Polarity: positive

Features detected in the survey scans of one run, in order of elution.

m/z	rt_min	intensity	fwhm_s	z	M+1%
634.621	16.35	3.3e1	4	-	-
632.605	16.35	3.1e1	7	-	-
660.627	16.35	2.9e1	4	-	-
510.501	16.35	2.5e1	6	-	-
170.100	16.35	1.7e1	3	-	-
659.617	16.35	1.6e1	4	-	-
141.958	16.35	2.1e1	4	-	-
601.531	16.35	1.6e1	5	-	-
157.089	16.35	9.4e0	4	-	-
492.433	16.35	9.1e0	4	-	-
529.561	16.35	6.1e0	4	-	-
567.576	16.36	2.4e1	4	-	-
495.460	16.36	9.1e0	4	-	-
199.184	16.36	8.1e0	7	-	-
648.647	16.37	3.1e1	4	-	-
688.669	16.37	2.0e1	8	-	-
635.619	16.37	1.9e1	6	-	-
640.631	16.37	1.8e1	4	-	-
586.542	16.37	1.5e1	3	-	-
610.617	16.38	3.2e1	9	-	-
243.887	16.38	2.2e1	4	-	-
631.597	16.38	2.1e1	4	-	-
512.514	16.38	2.0e1	4	-	-
482.445	16.38	1.9e1	6	-	-
538.536	16.39	3.4e1	5	-	-
593.578	16.39	2.8e1	3	-	-
597.608	16.39	1.9e1	3	-	-
549.517	16.39	1.8e1	3	-	-
533.488	16.39	1.3e1	10	-	-
693.657	16.39	1.0e1	5	-	-
223.991	16.40	1.7e1	6	-	-
546.491	16.40	1.6e1	7	-	-
171.148	16.40	1.3e1	6	-	-
259.162	16.40	9.1e0	7	-	-
467.433	16.40	7.1e0	4	-	-
143.964	16.40	3.5e1	2	-	-
549.524	16.40	2.3e1	6	-	-
565.539	16.40	2.3e1	4	-	-
927.228	16.40	1.6e1	5	-	-
625.642	16.40	1.5e1	5	-	-
596.605	16.41	3.2e1	10	-	-
619.592	16.41	2.4e1	3	-	-
704.678	16.41	1.5e1	4	-	-
110.016	16.41	9.1e0	5	-	-
634.633	16.42	3.4e1	5	-	-
140.994	16.42	2.3e1	3	-	-
706.700	16.42	2.1e1	10	-	-
589.547	16.42	1.8e1	5	-	-
698.670	16.42	9.1e0	6	-	-
803.625	16.42	4.5e0	5	-	-
182.190	16.43	2.9e1	11	-	-
112.091	16.43	1.7e1	6	-	-
147.935	16.43	1.3e1	2	-	-
102.072	16.43	1.2e1	4	-	-
721.577	16.43	6.1e0	4	-	-
576.541	16.44	2.7e1	5	-	-
591.556	16.44	2.6e1	4	-	-
656.600	16.44	2.0e1	4	-	-
399.310	16.44	1.4e1	5	-	-
506.479	16.44	1.0e1	3	-	-
142.098	16.44	7.1e0	2	-	-
103.960	16.45	2.7e1	6	-	-
563.527	16.45	2.0e1	4	-	-
529.431	16.45	1.1e1	6	-	-
101.509	16.45	9.1e0	9	-	-
552.552	16.46	3.3e1	18	-	-
646.624	16.46	3.3e1	5	-	-
607.592	16.46	2.4e1	6	-	-
696.635	16.46	9.6e0	5	-	-
406.331	16.46	3.1e1	9	-	-
638.657	16.46	2.5e1	4	-	-
633.628	16.46	1.5e1	6	-	-
136.023	16.46	1.3e1	6	-	-
584.482	16.46	8.4e0	7	-	-
594.590	16.47	3.9e1	6	-	-
550.528	16.47	3.2e1	4	-	-
184.990	16.47	3.0e1	6	-	-
243.885	16.47	2.0e1	8	-	-
548.514	16.47	2.0e1	4	-	-
642.583	16.47	1.8e1	3	-	-
140.997	16.47	1.7e1	8	-	-
149.022	16.47	1.2e1	3	-	-
582.590	16.48	3.7e1	13	-	-
632.603	16.48	3.6e1	5	-	-
215.124	16.48	2.4e1	6	-	-
112.084	16.48	1.6e1	6	-	-
622.615	16.49	3.9e1	4	-	-
625.194	16.49	2.7e1	5	-	-
639.206	16.49	2.1e1	7	-	-
173.083	16.49	1.1e1	15	-	-
186.988	16.49	9.1e0	4	-	-
635.609	16.50	2.3e1	4	-	-
601.545	16.50	1.9e1	4	-	-
612.183	16.51	3.9e1	11	-	-
624.199	16.51	3.8e1	8	-	-
578.553	16.51	3.5e1	3	-	-
621.628	16.51	2.3e1	8	-	-
684.648	16.51	1.2e1	5	-	-
149.930	16.51	1.1e1	7	-	-
250.173	16.51	1.1e1	4	-	-
523.493	16.51	1.6e1	9	-	-
512.512	16.52	3.0e1	9	-	-
105.959	16.52	9.1e0	11	-	-
527.539	16.52	7.1e0	3	-	-
146.981	16.53	4.2e1	25	-	-
616.582	16.53	2.5e1	5	-	-
662.657	16.53	2.5e1	10	-	-
217.102	16.53	2.3e1	5	-	-
560.503	16.53	2.0e1	3	-	-
670.627	16.53	1.7e1	3	-	-
129.987	16.53	1.0e1	5	-	-
653.579	16.53	1.0e1	6	-	-
112.520	16.53	8.1e0	5	-	-
543.454	16.53	4.3e0	4	-	-
632.618	16.54	1.9e1	3	-	-
587.525	16.54	1.3e1	5	-	-
149.027	16.54	1.2e1	3	-	-
730.694	16.54	1.1e1	5	-	-
574.526	16.55	2.6e1	3	-	-
143.960	16.55	2.1e1	3	-	-
496.482	16.55	1.6e1	3	-	-
544.462	16.55	9.4e0	3	-	-
509.503	16.55	9.1e0	5	-	-
634.625	16.56	3.2e1	4	-	-
578.561	16.56	3.1e1	3	-	-
524.518	16.56	2.7e1	5	-	-
580.585	16.57	3.6e1	4	-	-
610.627	16.57	3.2e1	4	-	-
552.540	16.57	2.8e1	7	-	-
650.647	16.57	2.6e1	6	-	-
621.597	16.57	2.0e1	7	-	-
576.554	16.57	2.7e1	4	-	-
602.558	16.57	2.6e1	4	-	-
536.517	16.57	2.3e1	5	-	-
141.963	16.57	2.1e1	8	-	-
658.599	16.57	2.0e1	4	-	-
521.475	16.57	9.1e0	4	-	-
486.495	16.57	6.0e0	3	-	-
550.529	16.58	3.3e1	16	1	47
184.986	16.58	2.7e1	5	-	-
617.581	16.58	1.7e1	4	-	-
223.991	16.58	1.5e1	6	-	-
504.442	16.58	9.1e0	5	-	-
101.009	16.58	7.0e0	6	-	-
620.606	16.59	3.9e1	3	-	-
564.539	16.59	3.6e1	5	-	-
606.580	16.59	3.4e1	10	-	-
215.125	16.59	1.3e1	6	-	-
407.324	16.59	1.0e1	4	-	-
273.170	16.60	3.2e1	12	-	-
605.586	16.60	2.1e1	7	-	-
562.526	16.60	2.0e1	3	-	-
642.596	16.60	1.7e1	8	-	-
531.381	16.60	1.5e1	4	-	-
611.192	16.61	1.9e1	6	-	-
600.544	16.61	1.6e1	5	-	-
508.473	16.61	1.6e1	7	-	-
136.020	16.61	1.4e1	4	-	-
555.583	16.61	1.3e1	3	-	-
715.182	16.61	1.2e1	7	-	-
663.469	16.61	1.0e1	5	-	-
647.646	16.61	8.7e0	5	-	-
622.626	16.62	3.4e1	6	-	-
217.105	16.62	2.8e1	8	-	-
406.328	16.62	2.6e1	4	-	-
628.560	16.62	2.4e1	11	-	-
534.501	16.62	2.1e1	5	-	-
139.988	16.62	1.7e1	6	-	-
124.089	16.62	1.2e1	8	-	-
111.521	16.62	9.1e0	6	-	-
490.436	16.62	6.1e0	7	-	-
536.508	16.62	2.4e1	6	-	-
399.313	16.62	2.0e1	4	-	-
547.491	16.62	1.4e1	5	-	-
511.497	16.62	1.0e1	5	-	-
526.409	16.62	8.1e0	4	-	-
662.659	16.63	2.3e1	6	-	-
601.538	16.63	1.8e1	9	-	-
728.680	16.63	9.3e0	3	-	-
526.528	16.64	2.1e1	3	-	-
680.678	16.64	1.6e1	5	-	-
509.480	16.64	1.2e1	5	-	-
507.464	16.64	1.1e1	7	-	-
103.958	16.65	2.7e1	15	-	-
429.242	16.65	2.2e1	6	-	-
663.643	16.65	1.8e1	8	-	-
331.205	16.65	1.1e1	8	-	-
167.033	16.66	3.8e1	3	-	-
610.629	16.66	2.5e1	4	-	-
587.525	16.67	1.6e1	5	-	-
525.499	16.67	1.2e1	4	-	-
602.553	16.68	2.3e1	4	-	-
510.500	16.68	1.9e1	7	-	-
586.527	16.68	1.5e1	6	-	-
645.590	16.68	1.4e1	7	-	-
438.386	16.68	7.3e0	5	-	-
582.593	16.68	2.9e1	6	-	-
565.540	16.68	2.1e1	7	-	-
630.595	16.68	1.7e1	5	-	-
250.180	16.68	1.3e1	4	-	-
